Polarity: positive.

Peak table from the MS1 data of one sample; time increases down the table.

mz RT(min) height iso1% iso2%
257.232 8.01 2.3e1 - -
149.951 8.01 7.1e0 - -
110.020 8.02 3.7e1 - -
485.296 8.02 1.6e1 - -
607.318 8.02 1.3e1 - -
111.522 8.02 1.7e1 - -
567.323 8.03 5.0e1 - -
568.318 8.03 1.9e1 - -
449.279 8.03 1.3e1 - -
638.242 8.04 4.1e1 - -
301.259 8.04 3.2e1 - -
113.012 8.04 9.1e0 - -
339.305 8.05 8.1e0 - -
236.939 8.05 8.1e0 - -
201.008 8.06 1.6e1 - -
303.886 8.07 1.3e1 - -
113.016 8.08 1.0e1 - -
159.971 8.08 1.4e1 - -
149.025 8.08 7.5e0 - -
156.979 8.09 1.6e1 - -
236.944 8.09 9.1e0 - -
186.962 8.10 5.4e1 - -
115.969 8.10 2.2e1 - -
171.999 8.14 1.6e1 - -
156.964 8.14 8.1e0 - -
111.987 8.14 3.1e1 - -
102.093 8.14 1.5e1 - -
100.511 8.15 2.5e1 - -
139.023 8.15 7.7e0 - -
158.009 8.16 1.9e1 - -
111.523 8.17 1.4e1 - -
113.018 8.17 7.3e0 - -
169.979 8.19 2.3e1 - -
208.949 8.19 9.1e0 - -
112.957 8.19 2.0e1 - -
126.959 8.19 7.1e0 - -
467.289 8.20 1.4e1 - -
143.958 8.21 1.4e1 - -
115.965 8.23 2.7e1 - -
111.985 8.24 3.1e1 - -
169.983 8.24 1.9e1 - -
112.967 8.25 1.7e1 - -
100.011 8.25 7.1e0 - -
171.993 8.28 1.9e1 - -
176.973 8.28 7.1e0 - -
228.200 8.30 2.2e1 - -
158.005 8.30 1.5e1 - -
201.010 8.30 1.2e1 - -
213.893 8.30 8.1e0 - -
185.989 8.34 7.5e0 - -
111.521 8.35 1.6e1 - -
117.942 8.35 1.1e1 - -
114.972 8.35 1.0e1 - -
142.969 8.36 1.2e1 - -
113.015 8.36 1.1e1 - -
149.957 8.38 8.1e0 - -
102.092 8.40 1.7e1 - -
100.509 8.41 2.3e1 - -
113.017 8.43 1.3e1 - -
112.518 8.43 9.1e0 - -
139.985 8.44 2.4e1 - -
467.280 8.45 1.0e1 - -
100.512 8.46 2.3e1 - -
228.208 8.46 1.1e1 - -
102.016 8.46 8.1e0 - -
117.963 8.50 1.0e1 - -
186.960 8.52 5.5e1 - -
337.285 8.52 9.1e0 - -
182.990 8.53 1.7e1 - -
111.524 8.55 1.7e1 - -
159.973 8.55 1.6e1 - -
176.976 8.55 9.1e0 - -
114.975 8.56 1.6e1 - -
137.989 8.56 9.8e0 - -
114.971 8.57 1.4e1 - -
265.115 8.57 9.1e0 - -
140.964 8.57 7.3e0 - -
110.518 8.58 7.1e0 - -
111.984 8.60 2.6e1 - -
112.961 8.60 1.9e1 - -
182.985 8.62 2.3e1 - -
139.991 8.62 2.3e1 - -
111.520 8.63 1.8e1 - -
467.284 8.63 1.0e1 - -
112.530 8.65 9.1e0 - -
154.996 8.67 3.0e1 - -
171.994 8.67 1.1e1 - -
117.962 8.67 1.0e1 - -
117.935 8.68 8.1e0 - -
467.274 8.68 1.6e1 - -
100.015 8.69 1.0e1 - -
101.510 8.69 7.1e0 - -
101.071 8.70 8.1e0 - -
112.520 8.71 1.1e1 - -
115.966 8.72 2.5e1 - -
100.511 8.73 2.5e1 - -
117.939 8.73 1.1e1 - -
137.988 8.73 1.0e1 - -
145.931 8.74 1.0e1 - -
156.978 8.74 1.3e1 - -
169.980 8.75 1.9e1 - -
117.971 8.75 8.0e0 - -
143.962 8.76 1.6e1 - -
139.989 8.77 2.4e1 - -
112.966 8.77 1.7e1 - -
171.992 8.77 1.2e1 - -
182.981 8.78 2.4e1 - -
110.019 8.79 4.2e1 - -
241.889 8.79 2.6e1 - -
114.974 8.80 1.5e1 - -
102.089 8.81 1.4e1 - -
111.522 8.83 1.9e1 - -
159.970 8.83 1.5e1 - -
112.961 8.84 2.6e1 - -
145.941 8.84 1.8e1 - -
258.895 8.85 1.5e1 - -
449.278 8.87 1.3e1 - -
236.941 8.87 1.1e1 - -
115.965 8.88 2.1e1 - -
113.021 8.88 1.3e1 - -
171.992 8.89 1.8e1 - -
169.983 8.90 1.7e1 - -
140.994 8.90 8.9e0 - -
101.506 8.90 8.1e0 - -
171.152 8.90 8.0e0 - -
159.965 8.91 1.4e1 - -
158.008 8.92 1.6e1 - -
201.016 8.92 1.2e1 - -
186.962 8.94 5.5e1 - -
182.975 8.94 2.6e1 - -
114.971 8.94 1.9e1 - -
113.018 8.94 9.2e0 - -
186.964 8.97 5.0e1 - -
139.990 8.97 2.5e1 - -
182.985 8.97 2.0e1 - -
137.989 8.97 8.8e0 - -
112.985 8.98 7.2e0 - -
111.987 8.99 2.3e1 - -
155.000 9.01 3.1e1 - -
113.015 9.01 9.1e0 - -
409.169 9.01 4.5e1 - -
184.984 9.01 1.8e1 - -
267.127 9.02 2.3e1 - -
105.072 9.03 5.4e1 - -
409.166 9.03 4.1e1 - -
487.120 9.03 1.2e1 - -
115.970 9.04 2.5e1 - -
111.520 9.04 1.6e1 - -
114.973 9.04 1.3e1 - -
369.167 9.05 1.2e1 - -
159.968 9.06 1.5e1 - -
117.964 9.07 1.1e1 - -
114.970 9.08 1.2e1 - -
434.245 9.08 8.1e0 - -
147.971 9.08 7.1e0 - -
100.509 9.09 2.9e1 - -
467.277 9.09 1.8e1 - -
112.518 9.10 1.3e1 - -
112.959 9.11 1.5e1 - -
158.004 9.11 1.5e1 - -
410.179 9.11 1.4e1 - -
267.122 9.12 2.2e1 - -
128.954 9.12 5.6e1 - -
142.970 9.12 1.6e1 - -
140.999 9.13 1.3e1 - -
111.986 9.14 1.9e1 - -
433.246 9.15 3.5e1 - -
475.278 9.15 1.0e1 - -
400.215 9.15 8.1e0 - -
171.997 9.18 1.5e1 - -
154.997 9.19 3.3e1 - -
130.008 9.19 8.1e0 - -
115.967 9.20 2.8e1 - -
474.257 9.21 3.4e1 29 -
409.167 9.22 4.9e1 - -
121.067 9.22 3.0e1 - -
169.982 9.23 1.7e1 - -
102.095 9.23 1.4e1 - -
117.964 9.23 1.0e1 - -
258.894 9.28 1.1e1 - -
185.992 9.28 8.5e0 - -
112.526 9.28 7.1e0 - -
171.991 9.29 1.2e1 - -
141.000 9.30 1.7e1 - -
186.961 9.31 5.2e1 - -
485.276 9.31 9.1e0 - -
138.985 9.31 7.4e0 - -
102.092 9.32 1.6e1 - -
467.285 9.32 1.5e1 - -
242.892 9.32 9.1e0 - -
130.002 9.32 7.1e0 - -
159.971 9.33 1.7e1 - -
114.971 9.33 1.5e1 - -
303.884 9.33 9.1e0 - -
139.986 9.34 2.2e1 - -
117.941 9.35 1.2e1 - -
387.192 9.36 1.6e1 - -
112.519 9.36 1.1e1 - -
111.523 9.37 2.0e1 - -
147.966 9.37 8.1e0 - -
